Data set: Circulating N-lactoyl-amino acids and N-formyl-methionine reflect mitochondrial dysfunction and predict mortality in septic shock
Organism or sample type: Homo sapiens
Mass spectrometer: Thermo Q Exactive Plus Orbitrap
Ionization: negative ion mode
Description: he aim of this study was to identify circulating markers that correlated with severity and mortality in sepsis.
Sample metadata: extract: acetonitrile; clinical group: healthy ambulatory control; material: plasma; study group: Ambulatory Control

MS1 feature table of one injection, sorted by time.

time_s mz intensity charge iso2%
221 307.048 2.3e5 - -
221 287.078 2.0e5 - -
221 187.098 2.0e5 - -
221 89.970 2.0e5 - -
221 112.015 2.0e5 - -
221 127.015 1.9e5 - -
221 364.098 1.8e5 - -
221 193.979 1.6e5 - -
221 108.030 1.5e5 - -
221 150.056 1.4e5 - -
221 168.030 1.3e5 - -
221 123.048 1.2e5 - -
221 123.949 1.2e5 - -
221 132.868 1.0e5 - -
221 223.055 1.0e5 - -
221 201.113 9.2e4 - -
221 126.056 8.7e4 - -
221 171.103 8.2e4 - -
221 258.992 7.9e4 - -
221 257.176 7.8e4 - -
221 156.067 7.2e4 - -
221 121.033 6.8e4 - -
221 108.920 6.7e4 - -
221 168.014 6.2e4 - -
221 98.036 6.1e4 - -
221 120.049 5.9e4 - -
221 400.074 5.6e4 - -
221 185.118 4.2e4 - -
222 78.986 8.7e5 - -
222 112.986 6.5e5 - -
222 131.035 5.8e5 - -
222 103.043 5.8e5 - -
222 112.999 5.4e5 - -
222 158.082 5.3e5 - -
222 197.068 4.7e5 - -
222 88.004 4.7e5 - -
222 103.006 4.5e5 - -
222 357.083 4.1e5 - -
222 85.030 4.1e5 - -
222 144.067 3.8e5 - -
222 297.062 3.2e5 - -
222 273.008 3.2e5 - -
222 481.244 2.9e5 1 -
222 336.160 2.8e5 - -
222 261.008 2.5e5 - -
222 79.957 2.4e5 - -
222 291.054 2.4e5 - -
222 126.031 2.3e5 - -
222 279.233 2.3e5 - -
222 128.040 2.2e5 - -
222 281.249 2.0e5 - -
222 240.984 2.0e5 - -
222 72.993 1.9e5 - -
222 224.057 1.9e5 - -
222 393.156 1.8e5 - -
222 172.062 1.6e5 - -
222 174.077 1.6e5 - -
222 431.229 1.5e5 - -
222 143.035 1.5e5 - -
222 167.066 1.4e5 - -
222 134.013 1.1e5 - -
222 103.046 1.1e5 - -
222 407.171 1.1e5 - -
222 245.013 1.0e5 - -
222 615.102 9.7e4 - -
222 157.051 7.9e4 - -
222 322.126 7.2e4 - -
222 276.055 7.0e4 - -
222 208.062 6.9e4 - -
222 167.108 6.8e4 - -
222 253.218 6.7e4 - -
222 134.865 6.7e4 - -
222 144.992 6.1e4 - -
222 92.975 6.1e4 - -
222 99.045 6.0e4 - -
222 157.062 5.7e4 - -
222 114.056 5.1e4 - -
222 132.946 4.5e4 - -
224 221.111 7.7e5 - -
224 207.014 6.8e5 - -
224 103.037 6.7e5 - -
224 300.040 6.4e5 1 -
224 103.044 6.2e5 - -
224 142.051 5.8e5 1 -
224 105.053 5.5e5 - -
224 105.044 5.4e5 - -
224 275.095 4.8e5 - -
224 231.992 4.8e5 - -
224 252.063 4.8e5 - -
224 152.023 4.7e5 - -
224 161.082 4.0e5 - -
224 74.025 3.9e5 - -
224 251.021 3.8e5 - -
224 237.025 3.7e5 - -
224 283.264 3.6e5 1 -
224 94.981 3.0e5 - -
224 217.086 2.9e5 - -
224 144.030 2.7e5 - -
224 145.014 2.7e5 - -
224 103.045 2.6e5 - -
